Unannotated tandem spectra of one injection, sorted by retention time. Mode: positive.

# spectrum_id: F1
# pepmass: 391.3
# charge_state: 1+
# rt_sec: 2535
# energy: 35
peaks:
375.2, 47%
374.2, 25%
357.3, 28%
351.1, 65%
350.5, 6%
347.3, 10%
346.2, 22%
329.1, 25%
318.2, 7%
279.9, 38%
279.0, 24%
275.2, 18%
273.9, 7%
261.9, 11%
260.9, 38%
168.0, 41%
167.1, 58%
149.9, 65%
149.0, 100%
130.5, 7%
END

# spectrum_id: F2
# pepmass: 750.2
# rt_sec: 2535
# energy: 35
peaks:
741.1, 100%
711.1, 22%
703.8, 33%
702.4, 22%
670.6, 43%
619.2, 26%
558.2, 28%
END

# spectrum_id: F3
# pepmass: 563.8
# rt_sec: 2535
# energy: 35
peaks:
547.5, 100%
546.3, 36%
545.6, 78%
489.1, 34%
426.5, 20%
313.4, 8%
309.2, 24%
254.7, 9%
219.1, 32%
END

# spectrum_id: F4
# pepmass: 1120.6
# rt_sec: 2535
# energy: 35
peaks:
1102.9, 48%
1083.8, 45%
890.1, 80%
878.2, 67%
875.1, 100%
602.4, 45%
END

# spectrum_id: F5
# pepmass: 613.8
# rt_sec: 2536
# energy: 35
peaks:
613.5, 51%
596.3, 100%
595.1, 25%
552.9, 34%
534.6, 20%
528.8, 11%
465.0, 23%
458.0, 7%
454.9, 9%
357.4, 20%
304.3, 13%
END

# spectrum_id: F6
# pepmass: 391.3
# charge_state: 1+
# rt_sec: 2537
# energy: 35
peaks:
375.0, 66%
361.3, 4%
311.3, 42%
280.1, 16%
261.2, 47%
187.4, 10%
179.1, 19%
149.8, 10%
149.0, 100%
END

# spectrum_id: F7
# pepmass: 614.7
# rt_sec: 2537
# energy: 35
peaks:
614.8, 26%
612.8, 77%
596.5, 39%
587.7, 42%
578.9, 24%
570.1, 90%
568.2, 55%
464.5, 97%
443.2, 100%
END

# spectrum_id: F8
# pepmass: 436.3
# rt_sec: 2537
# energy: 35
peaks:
418.3, 17%
391.1, 100%
387.1, 38%
355.3, 13%
214.9, 6%
END

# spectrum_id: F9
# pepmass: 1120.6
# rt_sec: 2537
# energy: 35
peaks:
1084.8, 37%
1013.8, 51%
989.9, 78%
778.2, 71%
732.9, 100%
573.1, 59%
END

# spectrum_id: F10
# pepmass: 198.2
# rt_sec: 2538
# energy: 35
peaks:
198.3, 8%
180.8, 8%
180.0, 56%
168.2, 10%
163.0, 32%
162.1, 8%
157.0, 47%
156.2, 40%
142.2, 11%
138.9, 23%
136.9, 6%
135.2, 7%
128.1, 25%
125.1, 26%
123.3, 13%
121.0, 58%
120.0, 3%
115.9, 4%
114.9, 5%
114.0, 46%
111.0, 22%
109.0, 5%
107.0, 53%
100.0, 43%
97.0, 100%
96.0, 12%
94.9, 44%
93.0, 25%
85.9, 13%
84.8, 11%
83.0, 92%
81.0, 55%
78.9, 23%
71.0, 16%
68.9, 39%
66.9, 9%
END

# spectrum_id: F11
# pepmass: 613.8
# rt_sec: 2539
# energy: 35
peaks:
596.2, 10%
593.9, 38%
591.4, 18%
534.3, 100%
351.6, 47%
END

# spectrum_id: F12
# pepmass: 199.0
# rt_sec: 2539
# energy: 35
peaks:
199.1, 8%
182.2, 8%
181.0, 89%
171.2, 5%
162.9, 25%
157.8, 100%
156.8, 13%
156.2, 12%
155.0, 14%
153.0, 16%
137.2, 9%
136.2, 7%
135.0, 16%
128.2, 19%
127.0, 7%
125.1, 23%
124.0, 15%
123.1, 6%
121.1, 56%
114.1, 11%
111.1, 55%
108.2, 21%
105.0, 6%
99.8, 29%
98.9, 20%
98.1, 6%
97.0, 52%
94.8, 25%
94.0, 31%
90.8, 14%
83.8, 7%
82.9, 15%
80.8, 7%
78.8, 9%
72.0, 12%
59.0, 6%
END

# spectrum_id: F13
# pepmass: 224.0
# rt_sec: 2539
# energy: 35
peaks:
207.0, 46%
206.0, 21%
201.0, 14%
183.0, 100%
182.2, 12%
END

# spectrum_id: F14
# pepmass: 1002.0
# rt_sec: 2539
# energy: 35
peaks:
1002.4, 100%
987.7, 45%
981.7, 78%
END

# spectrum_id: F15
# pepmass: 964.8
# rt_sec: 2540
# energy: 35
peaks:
947.9, 100%
931.1, 64%
839.4, 56%
END

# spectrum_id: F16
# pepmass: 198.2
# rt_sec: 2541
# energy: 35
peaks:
184.1, 9%
181.1, 15%
180.4, 75%
163.2, 22%
162.0, 9%
156.9, 24%
155.9, 17%
149.1, 19%
140.8, 6%
140.0, 11%
138.0, 9%
134.8, 10%
127.2, 17%
125.0, 5%
124.1, 7%
120.9, 99%
114.1, 48%
110.9, 26%
110.1, 21%
107.1, 36%
100.1, 19%
97.0, 100%
95.0, 27%
93.1, 8%
88.1, 12%
84.9, 12%
82.9, 96%
81.0, 21%
79.8, 5%
78.9, 14%
77.0, 11%
72.1, 14%
71.0, 18%
68.7, 26%
66.8, 10%
59.8, 8%
END

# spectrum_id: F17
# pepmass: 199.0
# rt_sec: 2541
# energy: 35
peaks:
181.1, 97%
171.0, 15%
169.4, 11%
163.1, 10%
157.9, 100%
156.9, 6%
156.1, 14%
134.9, 6%
128.1, 24%
125.3, 10%
123.0, 25%
121.9, 3%
121.1, 28%
113.9, 27%
111.1, 44%
110.0, 10%
107.0, 15%
100.0, 19%
97.8, 4%
96.9, 26%
95.8, 7%
95.0, 51%
93.0, 5%
85.9, 10%
85.2, 9%
84.1, 23%
83.0, 56%
81.9, 19%
81.0, 6%
72.1, 23%
71.0, 3%
69.1, 9%
66.9, 5%
END

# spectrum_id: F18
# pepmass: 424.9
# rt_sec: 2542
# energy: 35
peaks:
409.9, 5%
407.3, 100%
406.3, 29%
402.3, 16%
389.2, 5%
384.2, 6%
381.4, 7%
379.3, 17%
376.3, 5%
365.3, 20%
347.2, 5%
343.4, 12%
329.1, 10%
303.1, 12%
262.7, 6%
260.0, 4%
241.4, 6%
230.5, 5%
227.3, 11%
223.3, 4%
217.0, 6%
184.9, 8%
154.9, 4%
END

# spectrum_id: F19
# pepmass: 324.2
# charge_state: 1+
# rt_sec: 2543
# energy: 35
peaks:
268.2, 100%
212.1, 3%
END

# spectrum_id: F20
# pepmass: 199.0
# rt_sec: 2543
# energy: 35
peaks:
181.1, 100%
180.4, 26%
171.1, 38%
163.1, 6%
158.0, 78%
157.3, 31%
156.2, 10%
152.9, 6%
145.2, 11%
143.1, 12%
139.0, 25%
135.1, 17%
128.0, 15%
125.0, 13%
122.0, 6%
121.0, 29%
114.0, 16%
112.0, 5%
110.9, 69%
109.9, 12%
108.6, 8%
107.1, 43%
101.2, 9%
99.9, 48%
98.0, 13%
97.0, 81%
95.1, 33%
92.9, 27%
86.0, 11%
84.7, 7%
83.1, 20%
81.0, 34%
76.6, 6%
69.0, 26%
68.0, 16%
67.0, 14%
END

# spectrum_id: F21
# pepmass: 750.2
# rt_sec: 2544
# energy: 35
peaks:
734.0, 34%
688.8, 100%
555.8, 23%
END

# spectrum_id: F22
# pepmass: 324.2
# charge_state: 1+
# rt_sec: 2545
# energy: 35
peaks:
268.2, 100%
212.2, 3%
END

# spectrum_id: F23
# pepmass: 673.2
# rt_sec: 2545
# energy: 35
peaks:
658.2, 47%
656.4, 41%
654.9, 93%
630.8, 93%
629.4, 54%
611.4, 32%
583.0, 96%
514.7, 38%
511.1, 77%
425.2, 18%
323.1, 100%
266.4, 32%
END

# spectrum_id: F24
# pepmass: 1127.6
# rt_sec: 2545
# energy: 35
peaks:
1109.0, 100%
1072.0, 15%
1006.9, 8%
961.0, 57%
360.0, 48%
END

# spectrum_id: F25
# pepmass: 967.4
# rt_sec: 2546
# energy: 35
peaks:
931.1, 55%
920.9, 70%
905.9, 65%
880.2, 100%
END

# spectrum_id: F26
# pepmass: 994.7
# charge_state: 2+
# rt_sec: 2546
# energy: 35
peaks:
1989.8, 12%
1989.1, 18%
1987.2, 8%
1986.3, 6%
1985.4, 14%
1984.1, 100%
1982.1, 15%
1977.2, 3%
1976.6, 6%
1974.7, 5%
1973.4, 24%
1972.5, 3%
1971.4, 4%
1970.2, 32%
1968.6, 19%
1967.2, 3%
1958.2, 7%
1956.7, 44%
1955.4, 4%
1945.2, 17%
1939.4, 6%
1934.2, 9%
1931.8, 2%
1929.1, 22%
1920.5, 4%
1917.1, 5%
1897.7, 2%
1890.1, 3%
1834.7, 3%
1814.6, 3%
930.1, 6%
END

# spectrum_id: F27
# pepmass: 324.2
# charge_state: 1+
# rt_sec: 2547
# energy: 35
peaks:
268.2, 100%
212.0, 4%
END

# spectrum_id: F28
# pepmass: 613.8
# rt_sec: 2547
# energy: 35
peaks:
596.1, 25%
586.8, 18%
575.9, 100%
455.2, 15%
185.8, 68%
END

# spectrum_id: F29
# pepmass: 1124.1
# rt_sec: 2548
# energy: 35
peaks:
1124.1, 100%
1120.0, 18%
1019.1, 35%
991.4, 41%
881.0, 39%
END

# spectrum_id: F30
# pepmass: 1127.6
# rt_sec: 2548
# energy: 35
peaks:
343.7, 100%
END

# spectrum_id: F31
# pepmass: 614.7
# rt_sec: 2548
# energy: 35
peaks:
600.8, 14%
597.4, 31%
595.9, 100%
571.9, 11%
521.8, 8%
322.8, 22%
END

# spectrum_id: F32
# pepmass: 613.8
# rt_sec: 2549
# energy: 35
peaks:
567.1, 88%
473.2, 100%
427.4, 69%
396.3, 76%
337.1, 16%
313.4, 65%
274.2, 11%
END

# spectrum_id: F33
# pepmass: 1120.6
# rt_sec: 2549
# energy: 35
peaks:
1017.8, 100%
990.2, 49%
908.7, 25%
END

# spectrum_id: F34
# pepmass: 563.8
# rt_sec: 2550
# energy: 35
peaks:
547.2, 100%
545.8, 14%
536.2, 9%
529.6, 21%
528.8, 10%
521.2, 44%
520.3, 8%
518.0, 13%
507.8, 8%
497.6, 25%
458.7, 49%
371.1, 6%
364.2, 21%
350.2, 15%
282.8, 35%
254.7, 9%
213.3, 23%
177.1, 29%
175.3, 21%
END

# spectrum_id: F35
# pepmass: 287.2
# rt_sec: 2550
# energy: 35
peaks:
269.6, 9%
269.0, 100%
263.9, 4%
256.2, 5%
255.1, 6%
251.1, 23%
245.9, 23%
241.1, 12%
229.4, 12%
224.9, 11%
215.3, 5%
199.1, 22%
189.0, 3%
161.1, 2%
110.6, 5%
END

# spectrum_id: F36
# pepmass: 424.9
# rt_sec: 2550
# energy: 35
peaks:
425.0, 65%
407.4, 100%
406.8, 78%
390.2, 18%
389.2, 79%
380.6, 40%
379.4, 44%
365.4, 16%
360.9, 17%
347.0, 23%
345.8, 73%
325.5, 55%
324.4, 8%
323.0, 91%
322.1, 15%
291.2, 22%
247.2, 13%
191.2, 22%
127.1, 22%
END

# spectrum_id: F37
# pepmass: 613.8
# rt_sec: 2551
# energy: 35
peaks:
596.1, 38%
595.1, 28%
588.5, 32%
584.4, 19%
568.5, 83%
554.1, 14%
549.1, 19%
517.2, 19%
516.2, 55%
485.9, 23%
455.1, 76%
452.8, 100%
450.1, 22%
423.2, 41%
396.8, 23%
379.2, 13%
355.2, 12%
END

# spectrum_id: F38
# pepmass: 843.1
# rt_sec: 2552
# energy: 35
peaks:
813.4, 100%
763.8, 85%
296.9, 75%
END

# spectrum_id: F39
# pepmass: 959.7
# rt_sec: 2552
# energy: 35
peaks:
681.0, 100%
END

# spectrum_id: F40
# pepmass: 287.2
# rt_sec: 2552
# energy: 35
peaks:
269.1, 72%
245.9, 38%
241.2, 15%
227.3, 10%
225.2, 100%
209.0, 5%
189.4, 9%
187.0, 13%
185.0, 20%
110.2, 22%
END

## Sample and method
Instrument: LTQ-FT (Thermo Fisher Scientific)
Run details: blank or medium control
Title: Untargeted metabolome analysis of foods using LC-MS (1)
